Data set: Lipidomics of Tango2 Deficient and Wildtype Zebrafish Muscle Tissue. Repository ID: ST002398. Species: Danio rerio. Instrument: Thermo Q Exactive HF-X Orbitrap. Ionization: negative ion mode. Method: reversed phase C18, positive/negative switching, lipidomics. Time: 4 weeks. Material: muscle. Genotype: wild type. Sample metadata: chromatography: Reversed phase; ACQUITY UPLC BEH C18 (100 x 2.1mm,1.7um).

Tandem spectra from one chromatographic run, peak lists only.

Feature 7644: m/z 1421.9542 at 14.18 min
strong (>30%): 152.995 279.231 277.216 281.247 255.231 253.216
medium (5-30%): 701.879 415.224 1049.862 227.200

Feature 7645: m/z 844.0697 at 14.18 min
strong (>30%): 215.875 215.902
medium (5-30%): 844.062 475.742 544.537 59.045

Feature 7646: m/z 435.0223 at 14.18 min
strong (>30%): 435.023
weak (<5%): 215.879 327.007 415.020 347.011 152.995 367.018

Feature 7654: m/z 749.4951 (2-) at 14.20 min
strong (>30%): 281.249 279.234 152.995
medium (5-30%): 305.249 282.253 280.237 307.265 327.235 277.218 283.262

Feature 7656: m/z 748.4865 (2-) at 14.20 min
strong (>30%): 279.233 281.249 152.995
medium (5-30%): 277.219 283.268 327.230 255.232 280.235 305.247 284.268

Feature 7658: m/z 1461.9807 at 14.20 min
strong (>30%): 152.996 279.232 277.215 708.735 281.247 267.233
medium (5-30%): 269.247 295.264 305.249 136.137

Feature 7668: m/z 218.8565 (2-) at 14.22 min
strong (>30%): 199.000 174.990 178.993 198.982 170.987 190.991 160.842 175.038
medium (5-30%): 158.893 179.010

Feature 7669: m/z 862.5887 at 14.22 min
strong (>30%): 60.951 705.231 213.014 337.200

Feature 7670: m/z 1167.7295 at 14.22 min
strong (>30%): 279.234 277.218 281.248 152.996
medium (5-30%): 705.293 413.209 981.919 655.484 285.130 1005.646

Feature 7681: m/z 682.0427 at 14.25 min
strong (>30%): 453.034 682.043 213.015
medium (5-30%): 143.011 60.948 650.054 239.012
weak (<5%): 229.010 60.951 435.021

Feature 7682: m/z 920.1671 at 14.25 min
strong (>30%): 920.159 702.550 357.713 155.979 213.015 170.016 73.106 711.753 849.144 115.024

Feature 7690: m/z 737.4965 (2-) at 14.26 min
strong (>30%): 279.233 281.249 152.995 277.218 305.249
medium (5-30%): 307.264 282.251 280.238 415.226 255.233

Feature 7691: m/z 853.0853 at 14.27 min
strong (>30%): 853.091
medium (5-30%): 213.015 60.949 701.654 423.056 60.946 307.104 72.073 123.862

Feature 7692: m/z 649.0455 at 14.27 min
strong (>30%): 649.046
medium (5-30%): 435.023 215.124
weak (<5%): 213.015 629.038 60.903 387.024 347.013 367.021 580.049

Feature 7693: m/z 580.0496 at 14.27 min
strong (>30%): 580.050
medium (5-30%): 367.036
weak (<5%): 560.044 559.035 491.046 152.995 60.954 471.030 511.047 281.249

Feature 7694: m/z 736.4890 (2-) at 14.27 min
strong (>30%): 281.249 279.234 255.233 152.995 277.218 305.249
medium (5-30%): 282.252 280.237 307.263 253.218

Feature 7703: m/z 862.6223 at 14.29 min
strong (>30%): 213.015 148.099 761.883 503.319 116.153

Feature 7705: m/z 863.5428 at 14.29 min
strong (>30%): 60.947 213.015 60.950 62.010 301.370

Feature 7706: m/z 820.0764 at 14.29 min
strong (>30%): 820.079
medium (5-30%): 60.946 702.341 269.249 60.943 170.023 702.227

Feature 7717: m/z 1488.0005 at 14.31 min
strong (>30%): 152.995 279.233 281.247 269.247 709.059
medium (5-30%): 277.215 267.233 240.776 1224.089 1044.803

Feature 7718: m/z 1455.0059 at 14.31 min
strong (>30%): 279.233 152.996 281.248 280.236 282.250 708.989
medium (5-30%): 417.234 540.472 398.810 1274.594

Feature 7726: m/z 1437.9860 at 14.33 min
strong (>30%): 215.001 152.995 279.234 281.249 267.233 277.218
medium (5-30%): 241.217 415.226 265.216 301.713

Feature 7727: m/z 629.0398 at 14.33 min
strong (>30%): 629.039
weak (<5%): 609.035 60.950 327.008 501.008 481.007 416.030 224.040

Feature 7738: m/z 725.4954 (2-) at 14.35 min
strong (>30%): 281.249 279.234
medium (5-30%): 152.995 282.253 277.218 280.237 415.225
weak (<5%): 278.218 253.215 417.240

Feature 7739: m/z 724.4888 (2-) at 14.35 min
strong (>30%): 281.249 279.234 277.218
medium (5-30%): 152.995 282.252 280.237 415.227 278.219 255.231
weak (<5%): 413.209

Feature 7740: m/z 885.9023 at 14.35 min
strong (>30%): 885.906
medium (5-30%): 78.958 301.707 241.012 303.235 283.266 508.846 702.216 702.074 85.905

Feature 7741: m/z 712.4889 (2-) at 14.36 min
strong (>30%): 281.249 279.234 253.217
medium (5-30%): 152.996 282.253 255.233 277.218 280.234 254.219
weak (<5%): 415.224

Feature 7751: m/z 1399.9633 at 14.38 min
strong (>30%): 152.995 281.248 279.232 227.201 253.215
medium (5-30%): 255.233 702.258 415.227 505.117

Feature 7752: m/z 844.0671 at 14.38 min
strong (>30%): 60.950 301.705 613.040 544.102 387.911 743.527 662.859 78.958 119.126 89.051

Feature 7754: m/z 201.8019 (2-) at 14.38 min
strong (>30%): 164.836 201.802 166.833
weak (<5%): 159.893

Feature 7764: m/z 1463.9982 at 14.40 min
strong (>30%): 152.995 279.234 281.249 277.219 267.231
medium (5-30%): 269.246 415.226 295.265 413.207 305.246

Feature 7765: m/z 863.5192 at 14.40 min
strong (>30%): 60.952 213.015 701.838 586.596 368.347 129.170

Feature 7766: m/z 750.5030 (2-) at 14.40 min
strong (>30%): 281.249 279.234 152.995 307.264 305.249
medium (5-30%): 282.253 277.218 303.229 280.234 309.277

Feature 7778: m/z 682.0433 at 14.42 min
strong (>30%): 453.034 682.044 213.014
medium (5-30%): 143.011 650.050 239.010 60.946
weak (<5%): 229.008 301.796 72.062

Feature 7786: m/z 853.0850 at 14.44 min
strong (>30%): 853.089
medium (5-30%): 213.015 60.947
weak (<5%): 425.243 701.906 75.895 338.810 519.369 141.172 170.107

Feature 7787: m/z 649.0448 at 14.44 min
strong (>30%): 649.046
medium (5-30%): 435.022
weak (<5%): 629.042 213.014 60.951 521.022 347.012 580.050 387.024 367.017

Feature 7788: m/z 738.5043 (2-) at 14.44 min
strong (>30%): 281.249 279.233 307.265
medium (5-30%): 152.995 305.249 277.218 309.280 282.252 280.236 415.226

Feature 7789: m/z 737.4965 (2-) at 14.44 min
strong (>30%): 281.249 279.233 152.995
medium (5-30%): 277.218 305.249 307.265 255.233 282.252 280.238 415.225

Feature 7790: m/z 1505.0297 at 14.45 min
strong (>30%): 152.995 279.234 281.246 280.234 301.653
medium (5-30%): 307.263 282.251 415.223 305.246 277.217

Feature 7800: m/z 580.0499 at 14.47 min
strong (>30%): 580.050
medium (5-30%): 367.035
weak (<5%): 559.035 560.045 491.049 60.956 452.027 170.215 58.980

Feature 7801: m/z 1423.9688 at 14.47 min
strong (>30%): 152.996 281.249 279.233 253.219 255.232 710.077 277.217
medium (5-30%): 301.711 391.227 324.894

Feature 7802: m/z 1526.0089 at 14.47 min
strong (>30%): 279.234 152.995 281.246 710.142 301.709
medium (5-30%): 307.261 417.243 383.665 171.983 206.292

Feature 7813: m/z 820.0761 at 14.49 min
strong (>30%): 820.076 215.878 215.905
medium (5-30%): 281.249 269.251 715.318 150.015

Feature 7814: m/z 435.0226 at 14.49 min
strong (>30%): 435.023
weak (<5%): 215.880 415.020 347.013 327.007 152.995 395.001 367.020

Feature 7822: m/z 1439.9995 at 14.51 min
strong (>30%): 215.005 281.249 152.995 279.234 214.979 267.234
medium (5-30%): 269.247 277.217 417.242 403.226

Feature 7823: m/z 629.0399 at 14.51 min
strong (>30%): 629.040
weak (<5%): 609.033 60.955 301.715 416.031 501.018 481.011 367.014 211.063 596.409

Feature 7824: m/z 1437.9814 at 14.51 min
strong (>30%): 152.995 281.249 279.231 277.217 267.232
medium (5-30%): 269.247 701.933 164.989

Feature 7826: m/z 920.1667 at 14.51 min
strong (>30%): 301.709 920.163 613.765 362.919 500.735

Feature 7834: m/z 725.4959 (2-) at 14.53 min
strong (>30%): 281.249 279.234
medium (5-30%): 152.995 282.253 277.217 255.233 280.237 415.227
weak (<5%): 417.241 305.247

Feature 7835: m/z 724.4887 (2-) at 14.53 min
strong (>30%): 281.249 279.233
medium (5-30%): 277.218 152.995 255.233 282.253 280.237
weak (<5%): 415.224 278.219 417.241

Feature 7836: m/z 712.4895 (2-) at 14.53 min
strong (>30%): 281.249 279.233 255.233
medium (5-30%): 253.218 152.995 277.218 282.252 218.963 280.235
weak (<5%): 391.225

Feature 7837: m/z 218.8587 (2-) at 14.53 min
strong (>30%): 199.001 174.990 178.993 198.982 160.842 190.993 60.948 170.988 175.037
medium (5-30%): 132.990

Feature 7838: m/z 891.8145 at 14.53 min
strong (>30%): 702.539 439.348 214.164 351.108 509.041 400.403

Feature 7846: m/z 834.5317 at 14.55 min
strong (>30%): 283.265 152.995
medium (5-30%): 60.948 78.958 419.257 701.631 388.130 420.867 66.094

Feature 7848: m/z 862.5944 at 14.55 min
strong (>30%): 60.948 701.950 213.014 465.445 665.092 65.084 848.105 155.827 116.969 79.030

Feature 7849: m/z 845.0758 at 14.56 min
strong (>30%): 845.071 60.948 416.940 286.792 138.947 175.839

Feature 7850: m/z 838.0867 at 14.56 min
strong (>30%): 838.079 301.708 60.945
medium (5-30%): 283.265 152.995 701.974 510.881 230.063 89.911 676.766

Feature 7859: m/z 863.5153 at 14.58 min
strong (>30%): 60.946 702.121 213.015 60.949 148.169 399.133 673.624 460.122

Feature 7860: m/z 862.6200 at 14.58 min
strong (>30%): 60.951 60.947 702.113 213.014 327.315 521.949 115.879 193.956 98.067

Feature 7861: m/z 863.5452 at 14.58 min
strong (>30%): 213.014 435.022
medium (5-30%): 367.017 347.012 193.008 580.051 387.025 214.018 682.045 436.029

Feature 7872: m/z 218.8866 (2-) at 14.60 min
strong (>30%): 160.842 174.989 198.999 178.992 198.982 158.893 190.992 170.988 201.835
medium (5-30%): 60.955

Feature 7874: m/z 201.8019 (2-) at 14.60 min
strong (>30%): 164.836 201.802 166.833
weak (<5%): 159.893 219.846 219.433 141.867

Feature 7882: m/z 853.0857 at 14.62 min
strong (>30%): 853.092 60.949
medium (5-30%): 213.015 701.393 255.010 201.814 252.193 287.703 234.894 262.263

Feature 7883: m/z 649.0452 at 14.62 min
strong (>30%): 649.046
medium (5-30%): 435.023
weak (<5%): 629.037 301.707 213.014 60.954 347.013 367.017 580.047 387.026

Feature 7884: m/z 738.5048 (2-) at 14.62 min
strong (>30%): 281.249 279.233 152.995
medium (5-30%): 307.265 277.219 282.252 305.249 309.281 255.233 280.237

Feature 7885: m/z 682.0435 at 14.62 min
strong (>30%): 453.034 682.042 213.014
medium (5-30%): 143.011 239.011 650.051 301.705 60.951
weak (<5%): 92.995 229.010

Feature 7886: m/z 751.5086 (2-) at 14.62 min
strong (>30%): 281.249 279.233 152.995 307.266 305.249 309.281
medium (5-30%): 282.253 277.215 283.263 280.235

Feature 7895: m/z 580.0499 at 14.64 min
strong (>30%): 580.051
medium (5-30%): 367.035
weak (<5%): 560.047 559.035 491.046 60.953 511.045 471.026 280.805

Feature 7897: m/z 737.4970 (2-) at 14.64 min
strong (>30%): 281.249 279.233 255.233 152.995
medium (5-30%): 307.265 305.249 277.218 282.252 280.238 415.223

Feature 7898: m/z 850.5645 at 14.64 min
strong (>30%): 255.234 60.947 702.024 327.236 60.943
medium (5-30%): 94.047

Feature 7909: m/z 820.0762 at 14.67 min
strong (>30%): 820.078
medium (5-30%): 301.709 60.950 701.820 60.947 269.251 281.249 284.268 634.593 106.994

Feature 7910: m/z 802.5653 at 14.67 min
strong (>30%): 279.234 255.233 60.945 701.832
medium (5-30%): 253.214 118.106 714.336 786.067

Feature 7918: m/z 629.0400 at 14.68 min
strong (>30%): 629.039
weak (<5%): 60.949 609.032 481.010 416.028 390.816 208.081 80.898

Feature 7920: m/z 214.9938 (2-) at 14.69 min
strong (>30%): 214.993 182.859 194.987 125.872 166.992
medium (5-30%): 219.054 195.006 197.118 157.862 219.081

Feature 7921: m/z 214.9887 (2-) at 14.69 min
strong (>30%): 182.860 194.987 125.873 166.992
medium (5-30%): 195.006 153.128 197.118 60.952 128.995 154.946

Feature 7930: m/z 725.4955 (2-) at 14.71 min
strong (>30%): 281.249 279.234
medium (5-30%): 152.995 282.253 255.233 277.218 280.237 415.225
weak (<5%): 256.236 417.240

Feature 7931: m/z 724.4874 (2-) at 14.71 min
strong (>30%): 281.249 279.233 255.233
medium (5-30%): 277.218 152.995 282.252 280.237 301.655 415.224 391.225

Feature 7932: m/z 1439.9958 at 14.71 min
strong (>30%): 152.995 281.250 279.233 267.231
medium (5-30%): 269.248 709.546 277.217 709.406 888.650 1406.113

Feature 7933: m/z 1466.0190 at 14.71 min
strong (>30%): 152.995 279.232 281.247 708.586 269.249
medium (5-30%): 415.227 1184.127 277.216 736.399 215.986

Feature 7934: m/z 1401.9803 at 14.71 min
strong (>30%): 255.234 281.249 152.996 253.215 301.709 708.538
medium (5-30%): 708.659 279.232 673.488 798.855

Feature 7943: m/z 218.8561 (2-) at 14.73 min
strong (>30%): 174.989 160.841 199.000 178.993 198.982 190.992 60.949 170.987 201.835
medium (5-30%): 175.037

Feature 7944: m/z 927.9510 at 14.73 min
strong (>30%): 927.953
medium (5-30%): 301.710 702.368 867.415 702.252 492.967 65.043 101.122

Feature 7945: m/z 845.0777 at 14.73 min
strong (>30%): 215.887
medium (5-30%): 845.074 215.866 301.705 771.947 570.894 85.039 259.823 516.194 59.915

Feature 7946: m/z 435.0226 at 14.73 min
strong (>30%): 435.023
weak (<5%): 215.871 327.007 415.020 347.011 395.009 215.896 367.018 306.999

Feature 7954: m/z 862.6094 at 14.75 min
strong (>30%): 709.254 60.953 213.016 301.712 60.956 278.134 342.910

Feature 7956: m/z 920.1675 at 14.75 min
strong (>30%): 920.164 701.449 774.440 387.396 65.920

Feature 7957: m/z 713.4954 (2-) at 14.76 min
strong (>30%): 281.249 255.233
medium (5-30%): 279.233 152.995 282.253 253.216 301.658 280.235 256.236
weak (<5%): 391.225

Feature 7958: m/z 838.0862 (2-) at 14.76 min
strong (>30%): 838.094 283.266 301.709 60.944 701.783 152.996 60.947 284.270
medium (5-30%): 118.393 78.958

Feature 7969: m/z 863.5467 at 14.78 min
strong (>30%): 301.709 708.950 60.953 708.819 60.956 78.001 524.440 219.925 167.938 394.795

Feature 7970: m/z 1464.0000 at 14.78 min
strong (>30%): 152.995 281.246 269.247 708.917 255.232 279.232
medium (5-30%): 152.983 277.217 515.993 354.049

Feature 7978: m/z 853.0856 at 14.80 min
strong (>30%): 853.085
medium (5-30%): 60.948 213.014 701.299 477.555 187.945 176.985 77.097

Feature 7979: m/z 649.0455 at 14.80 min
strong (>30%): 649.046
medium (5-30%): 435.022
weak (<5%): 347.012 213.015 629.039 580.052 60.948 521.019 367.019 387.025

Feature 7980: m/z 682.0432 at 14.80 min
strong (>30%): 453.034 682.044 213.015
medium (5-30%): 143.011 650.053 239.011 60.955 229.010
weak (<5%): 301.712 649.045

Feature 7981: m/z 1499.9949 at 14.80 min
strong (>30%): 279.234 281.248 152.995
medium (5-30%): 226.792 904.568 305.246 365.426 250.285 339.212

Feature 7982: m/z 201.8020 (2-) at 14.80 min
strong (>30%): 164.836 201.802 166.833
weak (<5%): 159.893 219.846 141.868

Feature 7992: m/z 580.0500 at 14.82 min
strong (>30%): 580.050
medium (5-30%): 367.036
weak (<5%): 215.114 560.043 559.035 491.046 215.084 347.031 471.026 60.900

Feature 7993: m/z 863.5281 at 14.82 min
strong (>30%): 60.955 708.897 213.013 149.810 147.971 232.923

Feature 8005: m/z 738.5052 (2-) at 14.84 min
strong (>30%): 281.249 279.234 152.995
medium (5-30%): 307.265 255.233 277.218 282.252 305.250 309.282 280.234

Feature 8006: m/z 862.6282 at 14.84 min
strong (>30%): 60.945 701.899 213.015 654.402 484.432

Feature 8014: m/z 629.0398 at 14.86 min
strong (>30%): 629.039
weak (<5%): 60.950 609.033 301.705 501.017 416.027 451.018 461.004 479.531 285.824
